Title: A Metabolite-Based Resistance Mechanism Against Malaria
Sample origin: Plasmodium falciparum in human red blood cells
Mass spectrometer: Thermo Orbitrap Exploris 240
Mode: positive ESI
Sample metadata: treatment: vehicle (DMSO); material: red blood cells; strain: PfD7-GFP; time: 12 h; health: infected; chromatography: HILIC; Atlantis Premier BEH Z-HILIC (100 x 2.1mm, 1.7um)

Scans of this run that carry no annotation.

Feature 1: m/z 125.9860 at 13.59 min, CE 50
84.960		100
108.044		92
79.997		59
94.121		54
65.896		53

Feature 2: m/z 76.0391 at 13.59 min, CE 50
76.039		100
44.642		71

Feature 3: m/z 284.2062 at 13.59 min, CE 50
228.423		100
154.956		86
138.424		85

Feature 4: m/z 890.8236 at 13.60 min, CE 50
767.447		100
654.355		74
553.309		48
768.444		46
866.517		45
655.361		43
524.248		39
795.400		35
772.920		34
882.446		34
808.034		32
698.373		31
688.845		31
772.422		29

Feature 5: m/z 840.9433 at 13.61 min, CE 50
654.357		100
768.434		74
400.161		65
828.413		63
767.439		56
490.020		55

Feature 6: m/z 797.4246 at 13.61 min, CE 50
725.242		100
505.273		91

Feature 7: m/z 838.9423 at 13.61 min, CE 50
110.071		100
677.055		67
126.293		63
111.934		63
433.600		55

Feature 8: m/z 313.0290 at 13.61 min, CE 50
313.027		100
295.018		99
65.037		81
122.031		73
174.192		66

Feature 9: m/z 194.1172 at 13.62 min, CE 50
135.044		100
194.118		56
107.049		25
58.065		22
104.097		7

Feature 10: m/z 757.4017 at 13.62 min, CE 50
1123.041		100
1335.187		95
1468.968		94
868.885		90

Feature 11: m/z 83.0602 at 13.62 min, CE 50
42.034		100
83.060		30

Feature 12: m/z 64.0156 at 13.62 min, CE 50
43.255		100
59.427		99
50.853		97
56.928		95
49.461		92
55.640		90
41.506		88
56.508		88
57.739		88
47.183		87
52.814		86
56.877		85
60.502		84
41.213		84

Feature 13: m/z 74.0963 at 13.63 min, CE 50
74.096		100
46.065		10

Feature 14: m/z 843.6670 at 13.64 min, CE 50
664.021		100
816.784		82
730.174		82
742.321		80
442.942		79
485.934		78
621.283		76
566.427		76
682.864		75
707.848		74
787.463		72
836.933		71
494.802		70
430.342		69

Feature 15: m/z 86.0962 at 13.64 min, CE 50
86.097		100
83.530		18

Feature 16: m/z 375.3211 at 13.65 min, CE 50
228.435		100
146.263		94
61.207		87
253.603		86
355.479		86
102.492		83
91.174		74
84.648		72

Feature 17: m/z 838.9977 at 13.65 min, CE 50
104.413		100
249.706		83

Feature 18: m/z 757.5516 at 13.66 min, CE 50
500.811		100
754.884		98
704.092		97

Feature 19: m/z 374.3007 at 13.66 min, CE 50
53.851		100
289.532		83
348.270		82
196.728		80
67.896		79
117.321		75

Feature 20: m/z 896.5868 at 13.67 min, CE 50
866.463		100

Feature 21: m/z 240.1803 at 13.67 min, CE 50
56.204		100
51.314		95
55.067		86
52.790		81

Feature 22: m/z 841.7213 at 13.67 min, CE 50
654.364		100
767.436		81
693.382		70
749.431		62
637.334		55
655.372		43
533.307		42

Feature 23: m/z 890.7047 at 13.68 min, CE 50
767.446		100
654.360		87
546.264		45
822.409		42
813.419		41
553.320		39
467.186		30

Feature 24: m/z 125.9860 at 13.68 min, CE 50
108.044		100
50.527		70
64.413		59
46.725		54

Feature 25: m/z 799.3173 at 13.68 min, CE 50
521.075		100

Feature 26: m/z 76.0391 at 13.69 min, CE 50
58.065		100
64.706		98
66.906		91
43.141		80
51.370		79

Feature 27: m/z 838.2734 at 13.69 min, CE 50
110.071		100
188.236		79
398.084		78
269.273		74

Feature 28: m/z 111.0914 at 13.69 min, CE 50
111.092		100
70.065		19

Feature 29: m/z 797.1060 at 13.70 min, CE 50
767.440		100
654.356		90
792.170		82
599.095		71

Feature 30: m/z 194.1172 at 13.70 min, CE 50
135.044		100
194.118		41
58.065		29
107.049		21

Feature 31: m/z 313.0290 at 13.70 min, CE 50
295.022		100
90.959		66
56.857		61
70.557		60
281.984		56
126.319		51

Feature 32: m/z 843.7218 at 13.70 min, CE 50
3495.418		100
1571.138		98
914.610		98
1970.946		93
1037.902		93

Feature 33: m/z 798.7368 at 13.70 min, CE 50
110.071		100
84.081		47
86.096		39
129.102		38
120.081		36

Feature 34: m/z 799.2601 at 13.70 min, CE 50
572.963		100

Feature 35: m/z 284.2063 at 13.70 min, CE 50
167.367		100
239.657		96
139.157		94
72.265		88
71.410		88
98.680		83

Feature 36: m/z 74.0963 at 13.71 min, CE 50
74.096		100
46.065		10

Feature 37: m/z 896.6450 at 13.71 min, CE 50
890.541		100
490.795		66

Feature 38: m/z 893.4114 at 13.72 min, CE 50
110.071		100
129.103		35
120.081		34
141.102		11

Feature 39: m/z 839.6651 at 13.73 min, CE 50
388.180		100
455.110		95
298.310		94
304.182		82
129.103		81

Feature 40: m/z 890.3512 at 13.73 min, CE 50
767.441		100
654.356		63
838.448		53
772.925		48
417.218		45
553.309		44
524.258		44
671.567		40
607.244		40

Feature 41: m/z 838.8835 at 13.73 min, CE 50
631.461		100
679.362		98
283.326		87
455.894		86
363.679		84
232.187		78

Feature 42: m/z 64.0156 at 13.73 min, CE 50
61.299		100
45.591		87

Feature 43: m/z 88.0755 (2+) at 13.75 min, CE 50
88.076		100
70.065		55
43.018		18
68.799		9
41.573		8

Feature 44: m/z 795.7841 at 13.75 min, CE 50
107.336		100
196.157		93
127.135		91
96.909		84
145.574		83
134.302		82
136.401		77

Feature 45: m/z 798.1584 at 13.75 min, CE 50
110.071		100
84.081		80
86.096		48
120.081		48
98.974		29
159.146		28
325.299		27

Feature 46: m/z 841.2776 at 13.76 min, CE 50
767.440		100
654.358		87
772.928		64
838.777		53
524.248		47
494.263		41
814.418		41
655.350		39

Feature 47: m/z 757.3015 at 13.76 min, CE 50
461.461		100

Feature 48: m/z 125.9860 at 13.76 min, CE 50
108.044		100
84.960		85
44.224		59
115.479		50

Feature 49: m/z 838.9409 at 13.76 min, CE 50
110.071		100
616.467		68
110.699		61
97.725		56
464.372		52

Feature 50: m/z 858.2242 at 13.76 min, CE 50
110.071		100
120.081		41
728.762		30
100.115		29
98.954		29
129.102		28

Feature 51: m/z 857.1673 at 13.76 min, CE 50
110.072		100
129.102		70
544.192		37
390.966		37
381.654		36
568.616		35
460.318		34

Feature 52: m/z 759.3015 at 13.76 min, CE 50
110.071		100
84.081		77
86.097		59
129.102		50
120.081		36
481.463		26

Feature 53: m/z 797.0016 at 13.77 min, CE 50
767.449		100

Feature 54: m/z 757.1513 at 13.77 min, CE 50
918.759		100
957.483		100
873.208		84

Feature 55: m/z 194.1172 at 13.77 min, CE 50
135.044		100
194.117		64
58.065		26
107.050		22
85.093		9

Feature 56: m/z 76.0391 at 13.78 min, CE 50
76.039		100
45.811		73
61.980		70
48.057		66
43.320		60
42.474		57

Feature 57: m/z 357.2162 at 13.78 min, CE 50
228.426		100
212.690		93
85.067		81
348.591		75
193.402		74

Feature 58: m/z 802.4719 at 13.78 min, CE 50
110.071		100
84.081		81
86.096		80
151.162		64
265.100		59

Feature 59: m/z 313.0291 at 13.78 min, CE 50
54.509		100
90.369		100
237.674		96
53.672		95
64.338		92
64.822		91
222.847		86

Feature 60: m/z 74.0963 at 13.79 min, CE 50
74.096		100
46.065		11
